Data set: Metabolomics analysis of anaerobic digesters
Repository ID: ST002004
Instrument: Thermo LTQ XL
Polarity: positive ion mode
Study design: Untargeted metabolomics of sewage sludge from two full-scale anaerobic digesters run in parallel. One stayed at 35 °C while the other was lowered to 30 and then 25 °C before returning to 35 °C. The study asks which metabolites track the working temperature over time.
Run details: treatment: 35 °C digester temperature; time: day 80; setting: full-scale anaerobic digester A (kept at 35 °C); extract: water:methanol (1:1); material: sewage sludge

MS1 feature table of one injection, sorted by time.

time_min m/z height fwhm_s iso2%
6.16 268.098 1.6e4 9 -
6.16 166.974 1.5e4 14 -
6.16 513.203 1.4e4 24 -
6.16 114.091 1.3e4 14 -
6.16 112.896 1.2e4 6 -
6.16 277.960 1.1e4 14 -
6.16 100.112 9.6e3 16 -
6.16 288.117 8.6e3 9 -
6.16 80.947 8.4e3 13 -
6.18 60.044 2.8e5 5 -
6.18 181.028 1.8e4 33 -
6.18 235.913 1.0e4 13 -
6.18 184.928 7.8e3 22 -
6.19 151.096 8.8e3 16 -
6.19 98.918 8.0e3 6 -
6.21 372.347 3.0e4 48 -
6.21 325.073 1.3e4 11 -
6.21 136.940 1.1e4 50 -
6.22 112.895 2.2e4 10 -
6.22 326.068 1.3e4 10 -
6.22 233.914 8.7e3 19 -
6.24 104.992 5.1e4 7 -
6.24 81.988 2.6e4 8 -
6.24 258.242 1.9e4 44 -
6.25 468.388 8.0e3 52 -
6.25 373.350 7.9e3 28 -
6.27 330.336 1.5e4 17 -
6.27 166.097 8.0e3 28 -
6.28 433.283 1.4e4 20 -
6.28 96.921 1.4e4 27 -
6.28 114.892 9.5e3 12 -
6.30 118.086 3.8e4 38 -
6.30 391.224 9.2e3 42 -
6.30 371.334 8.4e3 29 -
6.30 205.874 8.3e3 31 -
6.31 64.015 3.6e5 9 -
6.31 229.101 3.3e4 29 -
6.31 165.109 2.7e4 12 -
6.31 413.287 1.5e4 13 -
6.31 274.281 1.1e4 15 -
6.31 163.016 7.8e3 7 -
6.33 274.279 1.8e4 16 -
6.33 453.209 1.7e4 16 -
6.33 408.331 1.0e4 16 -
6.33 344.227 8.1e3 43 -
6.34 64.015 3.6e5 8 -
6.34 432.280 8.4e4 28 -
6.34 250.079 1.1e4 35 -
6.37 60.044 2.4e5 3 -
6.37 69.044 2.0e5 12 -
6.37 101.071 1.0e5 26 -
6.39 152.056 2.2e5 16 -
6.39 275.277 1.7e5 23 -
6.39 339.141 4.4e4 20 -
6.39 266.053 3.2e4 29 -
6.40 112.052 1.3e4 16 -
6.44 113.053 2.6e4 24 -
6.44 274.267 1.4e4 16 -
6.44 340.144 8.3e3 19 -
6.44 451.193 8.2e3 21 -
6.44 466.373 8.0e3 11 -
6.44 300.201 7.9e3 11 -
6.45 124.086 2.5e4 38 -
6.45 164.106 1.7e4 11 -
6.45 300.289 7.5e3 10 -
6.47 164.106 1.5e4 3 -
6.48 522.596 9.6e3 13 -
6.50 123.091 6.6e4 14 -
6.50 130.158 3.9e4 46 -
6.50 364.305 2.2e4 17 -
6.50 405.332 1.3e4 13 -
6.50 479.276 9.9e3 25 -
6.51 286.150 5.9e4 17 -
6.51 165.109 3.7e4 17 -
6.51 254.175 3.1e4 13 -
6.51 430.264 2.4e4 25 -
6.51 564.357 8.0e3 5 -
6.51 331.008 7.5e3 14 -
6.53 60.044 2.6e5 7 -
6.53 120.966 2.5e4 25 -
6.53 369.261 1.3e4 14 -
6.53 142.016 8.0e3 7 -
6.54 448.274 2.0e4 19 -
6.54 435.250 9.0e3 30 -
6.56 385.235 1.7e4 10 -
6.56 379.147 8.6e3 16 -
6.56 391.284 7.7e3 12 -
6.59 287.116 4.6e4 14 -
6.59 455.349 2.3e4 13 -
6.59 475.308 1.3e4 8 -
6.59 81.987 1.2e4 42 -
6.60 60.044 3.1e5 8 -
6.60 471.182 3.5e4 16 -
6.60 96.921 1.1e4 19 -
6.60 112.896 8.1e3 6 -
6.62 495.193 1.3e4 25 -
6.62 326.156 9.5e3 9 -
6.62 495.220 7.9e3 14 -
6.63 290.085 1.5e4 12 -
6.63 469.203 1.4e4 22 -
6.63 83.060 1.2e4 14 -
6.63 190.012 1.2e4 16 -
6.65 491.298 2.2e5 12 7
6.65 511.395 9.4e4 12 -
6.65 482.406 1.0e4 10 -
6.65 472.186 1.0e4 15 -
6.65 459.350 1.0e4 29 -
6.66 69.044 5.9e4 12 -
6.66 269.107 2.1e4 8 -
6.66 408.331 1.1e4 14 -
6.68 306.059 5.8e4 14 -
6.68 326.378 4.6e4 8 -
6.68 165.109 4.5e4 7 -
6.68 326.157 1.4e4 7 -
6.68 475.296 8.4e3 9 -
6.69 381.152 2.1e4 21 -
6.69 302.268 7.7e3 12 -
6.71 476.305 9.1e4 20 -
6.71 497.234 3.0e4 15 -
6.71 365.178 1.7e4 16 -
6.71 429.261 1.0e4 10 -
6.71 145.097 8.6e3 22 -
6.71 331.008 7.5e3 6 -
6.72 287.116 5.0e4 5 -
6.72 268.097 1.8e4 16 -
6.72 282.048 1.5e4 10 -
6.74 406.202 1.8e5 19 -
6.74 347.167 8.7e3 10 -
6.75 111.066 4.1e4 18 -
6.75 113.071 1.3e4 14 -
6.75 481.261 1.0e4 24 -
6.77 101.071 2.3e5 13 -
6.77 360.222 3.7e4 26 -
6.77 286.310 8.0e3 15 -
6.78 60.044 3.2e5 13 -
6.78 244.092 1.1e5 16 -
6.78 521.335 2.0e4 22 -
6.78 270.315 1.9e4 6 -
6.78 114.091 1.6e4 6 -
6.78 332.331 1.6e4 8 -
6.78 513.230 1.0e4 22 -
6.78 170.128 1.0e4 5 -
6.78 411.321 9.5e3 12 -
6.78 356.388 8.5e3 5 -
6.78 355.136 7.7e3 14 -
6.78 487.177 7.6e3 14 -
6.80 342.212 6.2e4 22 -
6.80 474.290 2.4e4 23 -
6.80 363.141 2.1e4 24 -
6.80 359.371 7.9e3 6 -
6.81 118.086 5.6e4 59 -
6.83 300.289 2.0e5 7 -
6.83 304.299 1.6e5 6 -
6.83 358.342 5.6e4 9 -
6.83 452.357 1.0e4 11 -
6.84 60.044 3.1e5 4 -
6.84 325.072 8.6e3 18 -
6.86 274.265 5.1e4 5 -
6.86 274.250 2.0e4 13 -
6.87 343.216 1.0e4 6 -
6.87 275.284 1.0e4 4 -
6.87 274.314 8.8e3 9 -
6.87 359.345 8.5e3 7 -
6.89 274.253 1.4e4 10 -
6.89 274.302 1.2e4 10 -
6.89 81.044 9.6e3 74 -
6.90 286.273 3.7e4 11 -
6.90 274.142 2.1e4 15 -
6.90 223.074 1.0e4 21 -
6.90 497.256 9.4e3 8 -
6.90 267.172 8.0e3 10 -
6.92 272.258 5.1e4 10 -
6.92 274.262 3.2e4 10 -
6.92 643.467 2.8e4 8 -
6.92 274.405 2.1e4 14 -
6.92 672.488 2.1e4 12 -
6.92 274.238 1.8e4 17 -
6.92 330.311 1.7e4 7 -
6.92 274.339 1.3e4 8 -
6.93 585.425 4.4e4 11 -
6.93 356.352 2.3e4 36 -
6.93 112.895 1.7e4 13 -
6.93 702.011 1.3e4 10 -
6.93 242.238 1.1e4 6 -
6.93 112.888 8.6e3 12 -
6.93 359.371 8.2e3 22 -
6.95 556.404 6.7e4 7 -
6.95 458.350 1.3e4 10 -
6.95 66.149 1.0e4 45 -
6.96 242.284 2.3e5 18 -
6.96 258.242 2.3e5 8 -
6.96 287.116 6.4e4 15 -
6.96 614.446 5.3e4 8 -
6.96 368.425 3.3e4 11 -
6.96 164.106 2.1e4 36 -
6.96 316.296 1.8e4 11 -
6.96 672.992 1.7e4 12 -
6.96 273.261 1.1e4 13 -
6.98 527.383 4.6e4 9 -
6.98 498.363 3.1e4 12 -
